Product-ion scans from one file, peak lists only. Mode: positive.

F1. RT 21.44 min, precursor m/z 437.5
strong (>30%): 414.1
medium (5-30%): 300.4 364.6 365.4 368.3 369.1 390.3 392.4 415.0 418.3 419.4
weak (<5%): 299.2 301.2 308.3 322.3 386.2 387.0 391.2 393.4 406.4 420.3 427.5

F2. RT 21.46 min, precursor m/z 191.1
strong (>30%): 123.0
medium (5-30%): 127.2 144.3 172.1 173.2
weak (<5%): 130.3 145.2 150.1 174.1

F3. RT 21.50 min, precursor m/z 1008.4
strong (>30%): 609.5 665.5 727.4 810.9 843.1 847.2 851.5 875.6 889.4 893.3 894.0 894.9 895.7 923.0 931.0 946.7 948.3 961.2 962.2 963.5 964.5 970.8 972.2 973.3 984.0 988.6 989.3 990.5
medium (5-30%): 502.8 745.3 766.6 837.3 845.0 886.8 915.8 965.9

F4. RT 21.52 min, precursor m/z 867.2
strong (>30%): 705.3 807.5 847.6 848.5
medium (5-30%): 524.5 525.3 527.5 528.4 543.4 544.2 592.4 614.4 662.8 687.6 691.6 706.3 719.7 738.6 747.3 750.9 777.3 794.5 797.0 804.7 806.9 808.4 820.4 821.3 822.7 823.3 824.6 837.0 838.9 843.9 849.5 850.5

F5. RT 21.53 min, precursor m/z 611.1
strong (>30%): 355.2 566.3 592.4 593.3
medium (5-30%): 365.3 366.1 367.2 382.6 385.4 438.4 448.7 474.3 475.4 478.7 481.4 482.4 491.0 495.5 509.3 510.7 513.6 520.4 526.2 527.3 543.4 546.0 548.5 550.5 565.2 567.4 574.5 576.6 581.6 583.6 594.3 601.2

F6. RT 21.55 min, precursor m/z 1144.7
strong (>30%): 720.5 1031.7
medium (5-30%): 607.5 637.6 721.6 835.5 918.8 985.7 990.7 1032.8 1124.8 1125.7 1126.7 1127.8
weak (<5%): 524.6 663.7 704.6 705.5 744.6 780.5 817.8 818.6 872.7 877.6 900.6 948.8 972.6 986.8 991.8 1013.7 1014.7 1029.9 1098.7 1100.7 1116.7 1128.8

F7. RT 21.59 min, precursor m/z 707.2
strong (>30%): 365.3
medium (5-30%): 364.2 543.4 564.6 592.5 593.5 622.4 660.2 661.2 662.4 687.4 688.5 689.4 690.4
weak (<5%): 381.3 494.3 509.4 544.4 545.5 546.6 554.8 565.6 570.1 577.4 587.3 591.6 616.1 617.6 623.9 638.9 645.4 646.5 663.4 670.4 676.4 683.0

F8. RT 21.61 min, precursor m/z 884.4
strong (>30%): 840.5
medium (5-30%): 528.4 586.3
weak (<5%): 572.4 798.4 865.7 866.5

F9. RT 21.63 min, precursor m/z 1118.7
strong (>30%): 720.7 721.6 1005.8 1006.7
medium (5-30%): 607.6 637.7 722.7 818.6 835.6 959.8 990.8 991.7 1007.7 1100.7 1101.8 1102.8
weak (<5%): 608.7 638.7 663.7 817.7 819.6 836.6 874.7 892.6 893.7 960.8 972.7 973.7 987.7 988.7 990.0 992.7 1005.2 1074.8 1075.8

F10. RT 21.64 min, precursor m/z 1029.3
strong (>30%): 867.3 969.4 970.4
medium (5-30%): 705.3 849.3 868.5 909.4 1009.7 1010.7 1011.5
weak (<5%): 687.5 706.3 807.3 819.2 850.3 957.6 983.6 984.6 985.5

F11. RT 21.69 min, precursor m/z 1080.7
strong (>30%): 682.6 797.5 967.6 1063.7
medium (5-30%): 355.3 486.4 591.4 595.5 599.4 613.4 664.7 683.9 684.5 708.7 726.4 734.7 779.7 780.5 796.9 839.4 887.5 901.2 932.2 949.7 950.5 1003.7 1008.5 1009.9 1035.6 1037.3 1052.7 1061.6 1062.6
weak (<5%): 538.4 666.5 836.6

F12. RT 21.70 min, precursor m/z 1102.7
strong (>30%): 704.6 989.7
medium (5-30%): 478.5 508.5 591.5 621.6 705.6 802.6 819.6 876.7 943.8 956.7 974.7 990.7 1084.8 1085.7
weak (<5%): 395.5 545.5 592.5 622.6 647.7 820.7 830.6 858.6 859.7 861.6 877.8 944.8 971.7 972.8 975.8 1058.8 1074.8 1086.7

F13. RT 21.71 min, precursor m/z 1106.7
strong (>30%): 705.6 706.6 707.6 797.6 991.7 992.7 993.7 1088.0
medium (5-30%): 479.6 591.9 593.6 621.4 622.6 623.6 624.7 639.5 682.7 704.6 708.6 752.6 780.6 806.8 821.7 822.6 946.3 947.0 960.8 975.0 976.8 977.7 978.7 1006.7 1061.8 1077.7 1088.8 1089.8

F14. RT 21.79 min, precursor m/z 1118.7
strong (>30%): 720.6 1005.7
medium (5-30%): 607.6 637.6 721.6 818.5 835.6 892.6 959.8 990.6 1003.7 1004.9 1006.7 1100.8 1101.8
weak (<5%): 494.6 638.6 690.7 691.7 704.7 705.6 817.5 836.7 874.6 877.7 893.8 960.7 972.6 987.7 988.7 991.8 1074.8 1090.9 1099.8 1102.8

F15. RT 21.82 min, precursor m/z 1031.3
strong (>30%): 868.6 970.4 971.4
medium (5-30%): 527.5 606.9 688.3 706.3 707.2 850.4 851.4 859.0 861.2 867.5 869.5 870.5 910.4 911.5 913.5 918.6 931.7 953.8 969.6 972.4 984.8 986.2 987.4 1007.8 1012.3 1013.5 1014.4
weak (<5%): 841.5 875.4 901.9 927.1 941.8 965.8

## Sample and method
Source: Pseudomonas
Instrument: LTQ FT
Material: bacterial colony
Method: nanoDESI LTQ FT
Title: MS/MS networking guided analysis of molecule and gene cluster families - Figure 1
